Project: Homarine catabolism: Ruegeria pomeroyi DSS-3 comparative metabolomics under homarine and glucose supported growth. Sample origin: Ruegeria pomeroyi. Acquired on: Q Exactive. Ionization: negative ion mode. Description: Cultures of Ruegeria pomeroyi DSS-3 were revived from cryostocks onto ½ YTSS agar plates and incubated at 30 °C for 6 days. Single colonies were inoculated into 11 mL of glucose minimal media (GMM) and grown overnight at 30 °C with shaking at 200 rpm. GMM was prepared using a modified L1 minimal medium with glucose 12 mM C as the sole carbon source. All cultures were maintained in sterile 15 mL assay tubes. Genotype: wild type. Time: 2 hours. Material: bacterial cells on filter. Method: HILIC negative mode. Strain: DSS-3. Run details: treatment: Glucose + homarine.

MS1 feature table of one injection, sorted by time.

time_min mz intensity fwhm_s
6.67 117.0910 4.0e4 42
6.69 187.0616 6.0e4 3
6.69 336.8987 4.6e4 45
6.69 138.0300 4.5e4 9
6.69 71.0126 4.5e4 8
6.69 185.0821 3.7e4 7
6.72 332.8842 3.9e4 5
6.73 135.0553 3.4e4 8
6.75 66.0085 1.5e5 6
6.75 76.9868 5.7e4 22
6.75 148.1121 3.9e4 9
6.75 84.0272 3.6e4 28
6.75 160.0507 3.5e4 6
6.77 61.0158 8.7e4 7
6.78 61.0024 6.2e4 6
6.78 172.0620 4.8e4 9
6.78 293.8912 3.8e4 10
6.80 238.1276 5.9e4 118
6.80 312.8990 4.2e4 40
6.80 157.0115 3.9e4 23
6.82 115.0057 4.6e4 26
6.85 117.9276 4.1e4 41
6.87 169.0975 9.7e4 81
6.88 213.0736 1.4e5 24
6.88 206.0464 4.9e4 51
6.88 61.0271 3.9e4 20
6.90 78.9177 3.8e4 34
6.91 121.0508 3.4e5 5
6.91 66.0085 2.1e5 10
6.91 61.0165 1.2e5 6
6.91 172.0621 6.0e4 11
6.91 133.0590 4.7e4 18
6.91 226.8661 3.6e4 19
6.91 108.0385 3.5e4 13
6.93 265.1573 3.7e4 15
6.93 150.0299 3.7e4 10
6.94 123.0665 4.8e4 7
6.94 98.0348 3.4e4 26
6.94 354.8661 3.3e4 15
6.98 190.0728 4.2e4 8
6.98 162.0777 3.8e4 10
6.98 92.0323 3.6e4 11
6.99 234.9213 6.8e4 38
7.01 214.0810 1.1e5 15
7.01 149.0459 7.1e4 15
7.01 184.0621 3.4e4 16
7.01 226.8622 3.4e4 28
7.02 96.9762 3.4e5 21
7.02 165.0186 1.1e5 48
7.04 84.0191 4.0e4 20
7.04 200.0936 3.7e4 12
7.07 195.9053 4.6e4 24
7.09 76.9868 6.3e4 12
7.10 61.0020 1.4e5 5
7.10 161.0824 4.3e4 9
7.10 146.0237 3.6e4 62
7.12 61.0164 9.1e4 15
7.12 162.9592 3.8e4 59
7.12 294.1791 3.6e4 10
7.13 300.9041 3.6e4 9
7.16 159.0766 1.4e5 33
7.16 95.9749 7.5e4 152
7.16 123.9010 5.5e4 54
7.18 61.9981 5.4e4 53
7.18 336.8988 3.7e4 48
7.23 122.0348 1.0e5 7
7.23 122.9665 4.6e4 22
7.24 130.0863 1.2e5 26
7.24 139.9745 3.4e4 14
7.29 155.9460 9.5e4 51
7.29 234.9322 5.2e4 72
7.29 117.0182 3.7e4 25
7.33 126.9970 2.1e5 12
7.33 214.0803 9.0e4 23
7.33 332.8842 4.3e4 40
7.35 68.9945 4.0e4 10
7.37 250.1447 3.5e4 23
7.38 131.0353 2.6e5 4
7.38 163.0617 2.5e5 4
7.38 135.0666 2.5e5 5
7.38 122.0348 2.4e5 4
7.38 133.0509 2.3e5 4
7.38 159.0668 1.9e5 4
7.38 66.0085 1.5e5 5
7.38 175.0617 1.3e5 7
7.38 119.0239 9.9e4 5
7.38 173.0459 7.2e4 5
7.38 133.0397 5.5e4 29
7.38 152.0344 5.3e4 30
7.38 126.0297 4.5e4 37
7.38 226.8613 3.4e4 15
7.41 115.0326 7.2e4 10
7.43 152.0456 6.1e4 11
7.44 110.0348 3.5e5 4
7.44 66.0085 2.8e5 5
7.44 163.0617 2.4e5 4
7.44 65.9973 2.2e5 4
7.44 130.0400 2.2e5 4
7.44 131.0353 2.2e5 4
7.44 186.0779 2.0e5 4
